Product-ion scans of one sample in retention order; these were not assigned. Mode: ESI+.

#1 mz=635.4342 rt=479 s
Ion m/z|RA (%)
59.050|4
131.107|6
163.073|23
177.088|100
179.104|30
193.120|34
207.099|43
209.115|10
223.130|83
239.125|19
251.125|5
253.141|39
255.157|5
267.157|2
269.140|3
269.172|4
285.166|4
293.171|3
297.168|2
325.197|4
339.215|3
369.225|4

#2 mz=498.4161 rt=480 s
Ion m/z|RA (%)
137.009|2
153.003|19
155.019|18
171.014|100
194.030|5
221.102|7
223.118|14
239.113|37
391.306|20
407.301|3
457.389|2
475.400|31

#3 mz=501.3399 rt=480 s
Ion m/z|RA (%)
59.050|4
131.107|2
173.011|4
177.088|7
193.120|100
209.151|3
223.130|70
239.162|3
267.156|3
269.172|11
478.404|2

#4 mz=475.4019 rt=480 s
Ion m/z|RA (%)
95.086|4
99.081|3
107.086|3
109.101|4
121.101|4
125.096|3
133.101|3
135.081|3
135.117|5
137.009|4
143.107|9
147.117|3
149.133|4
153.004|20
155.019|15
171.014|100
173.133|3
175.148|3
177.089|3
187.148|4
189.164|6
194.030|5
203.179|3
205.159|8
207.174|4
215.180|7
221.103|8
223.118|19
239.113|45
246.133|3
391.306|29
421.346|18
439.358|24
447.246|3
457.376|8
475.397|56

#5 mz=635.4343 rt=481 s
Ion m/z|RA (%)
59.050|4
131.107|6
163.073|22
177.089|100
179.104|28
193.120|34
207.099|44
209.115|11
223.130|84
239.125|19
251.126|3
253.141|29
255.157|4
269.136|3
269.173|3
285.167|4
293.173|3
297.167|2
325.198|4
339.215|3
369.224|5

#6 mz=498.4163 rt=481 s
Ion m/z|RA (%)
137.009|3
153.003|18
155.019|17
171.014|100
194.030|5
221.102|6
223.118|16
239.113|35
262.129|2
391.306|19
407.301|3
457.389|3
475.400|32

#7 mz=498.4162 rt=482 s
Ion m/z|RA (%)
137.008|3
153.003|16
155.019|19
171.014|100
194.030|5
221.103|7
223.118|14
239.113|35
391.306|19
407.300|2
457.388|2
475.400|33

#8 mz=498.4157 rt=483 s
Ion m/z|RA (%)
137.008|3
153.003|19
155.019|18
171.014|100
194.030|5
221.102|7
223.118|16
239.113|37
262.129|2
391.306|21
407.301|3
457.389|2
475.400|35

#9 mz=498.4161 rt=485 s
Ion m/z|RA (%)
137.008|3
153.003|19
155.019|19
171.014|100
194.030|5
221.102|8
223.118|17
239.113|37
262.129|2
391.306|21
407.301|3
457.389|3
475.400|33

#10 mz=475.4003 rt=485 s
Ion m/z|RA (%)
137.009|3
153.004|16
155.019|13
163.073|2
171.014|100
194.031|3
194.115|3
209.114|2
221.103|6
223.118|15
239.113|40
246.134|2
262.130|2
368.780|2
379.038|2
391.306|29
392.147|2
397.204|2
407.303|3
414.319|3
426.221|2
475.401|52

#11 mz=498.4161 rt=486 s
Ion m/z|RA (%)
137.008|3
153.003|18
155.019|17
171.014|100
194.030|5
221.102|7
223.118|16
239.113|37
391.306|21
407.301|3
457.389|3
475.400|34

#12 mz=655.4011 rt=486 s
Ion m/z|RA (%)
319.224|4
375.252|3
509.306|100
595.378|6
655.399|79

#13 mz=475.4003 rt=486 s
Ion m/z|RA (%)
135.081|4
137.009|3
153.003|16
155.019|20
163.072|3
166.974|2
171.014|100
177.090|2
191.106|3
194.029|4
221.103|6
223.118|20
239.113|43
262.129|3
391.306|22
407.302|3
457.389|2
475.400|61

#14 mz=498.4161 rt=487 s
Ion m/z|RA (%)
137.008|3
153.003|16
155.019|18
171.014|100
194.030|5
221.102|7
223.118|14
239.113|35
391.306|19
407.301|3
457.387|2
475.400|31

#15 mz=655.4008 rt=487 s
Ion m/z|RA (%)
171.014|2
177.089|1
207.098|1
319.224|6
337.274|1
375.250|4
477.284|2
509.306|41
595.379|43
627.406|1
655.399|100

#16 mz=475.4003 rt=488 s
Ion m/z|RA (%)
78.059|2
129.983|2
131.106|2
137.009|3
153.003|20
155.019|17
171.014|100
194.030|4
221.102|8
223.118|19
239.113|44
246.134|3
316.383|2
391.306|25
397.905|3
457.389|5
475.401|59

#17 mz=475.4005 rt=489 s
Ion m/z|RA (%)
113.104|2
153.003|17
155.019|14
171.014|100
194.030|3
221.103|5
223.118|16
239.113|43
391.305|23
407.302|4
457.393|4
475.401|65

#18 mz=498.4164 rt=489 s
Ion m/z|RA (%)
137.008|3
153.003|18
155.019|19
171.014|100
194.030|5
221.102|7
223.118|15
239.113|36
262.130|2
391.306|21
407.301|3
457.389|3
475.400|32

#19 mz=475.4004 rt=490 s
Ion m/z|RA (%)
63.016|2
82.934|3
98.876|2
101.059|3
107.100|2
135.081|3
143.073|3
153.004|21
155.019|19
171.014|100
177.089|3
194.030|7
209.114|3
216.839|3
221.103|6
223.118|12
239.113|39
246.134|3
335.328|3
370.291|3
391.307|23
413.506|3
457.391|5
458.012|3
475.400|62

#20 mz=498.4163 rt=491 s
Ion m/z|RA (%)
137.009|3
153.003|17
155.019|17
171.014|100
194.030|5
221.102|8
223.118|15
239.113|37
246.134|2
262.129|2
391.306|20
407.302|3
457.389|2
475.400|32

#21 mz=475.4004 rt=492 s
Ion m/z|RA (%)
69.911|2
82.940|3
89.934|2
92.981|2
135.080|11
153.003|15
155.019|14
171.014|100
177.088|4
187.242|3
194.032|3
209.116|3
221.102|9
223.117|16
239.113|38
258.253|3
262.130|3
333.811|3
386.796|3
389.291|3
391.306|22
433.403|3
457.393|4
475.400|57

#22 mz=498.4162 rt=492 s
Ion m/z|RA (%)
137.008|3
153.003|19
155.019|18
171.014|100
194.030|5
221.102|7
223.118|15
239.113|37
262.129|2
391.306|21
407.302|3
457.390|3
475.400|35

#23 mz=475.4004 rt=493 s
Ion m/z|RA (%)
74.097|3
121.099|3
153.004|19
155.019|14
171.014|100
177.088|5
194.030|5
200.800|3
221.103|8
223.117|17
239.113|43
321.258|3
391.305|24
475.400|60

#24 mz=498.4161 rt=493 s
Ion m/z|RA (%)
137.008|3
153.003|16
155.019|18
171.014|100
194.030|5
221.103|7
223.118|14
239.113|35
262.129|2
391.306|21
407.301|3
457.389|3
475.400|31

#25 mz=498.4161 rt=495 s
Ion m/z|RA (%)
137.008|3
153.003|18
155.019|19
171.014|100
194.030|5
221.102|7
223.118|15
239.113|34
262.129|2
391.306|21
407.301|3
457.390|2
475.400|34

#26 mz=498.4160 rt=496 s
Ion m/z|RA (%)
137.008|3
153.003|19
155.019|18
171.014|100
194.030|5
221.102|7
223.118|14
239.113|35
262.129|2
391.306|20
407.301|2
457.389|3
475.400|31

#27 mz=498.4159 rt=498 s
Ion m/z|RA (%)
137.008|3
153.003|18
155.019|18
171.014|100
194.030|5
221.102|10
223.118|22
239.113|52
246.134|2
262.129|3
389.291|2
391.306|36
407.301|5
414.322|2
457.388|6
475.400|87

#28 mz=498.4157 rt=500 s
Ion m/z|RA (%)
137.008|3
153.003|16
155.019|17
171.014|100
194.030|5
221.102|9
223.118|21
239.113|51
246.134|2
262.129|3
389.290|2
391.306|32
407.300|4
457.388|5
475.400|81

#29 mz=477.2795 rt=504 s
Ion m/z|RA (%)
67.055|2
81.071|3
85.029|3
91.039|4
95.086|4
97.029|3
109.102|2
127.039|3
158.997|3
170.996|5
189.007|3
191.039|4
219.019|3
219.052|5
220.060|3
228.057|7
261.028|2
268.132|5
301.071|5
313.206|3
313.274|10
317.179|38
318.183|4
321.049|6
335.190|9
335.257|8
338.167|20
338.668|4
347.172|6
349.159|100
349.661|21
358.164|4
358.680|3
369.672|3
396.252|3
477.280|86

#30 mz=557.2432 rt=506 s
Ion m/z|RA (%)
341.106|13
379.122|3
397.171|21
415.180|3
453.195|100
499.201|4
511.235|82
557.243|19

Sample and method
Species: Harpagophytum procumbens
Instrument: Orbitrap Fusion
Material: leaf
Setting: botanical garden, adult live plants
Study: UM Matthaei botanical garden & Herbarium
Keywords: Plant peptides
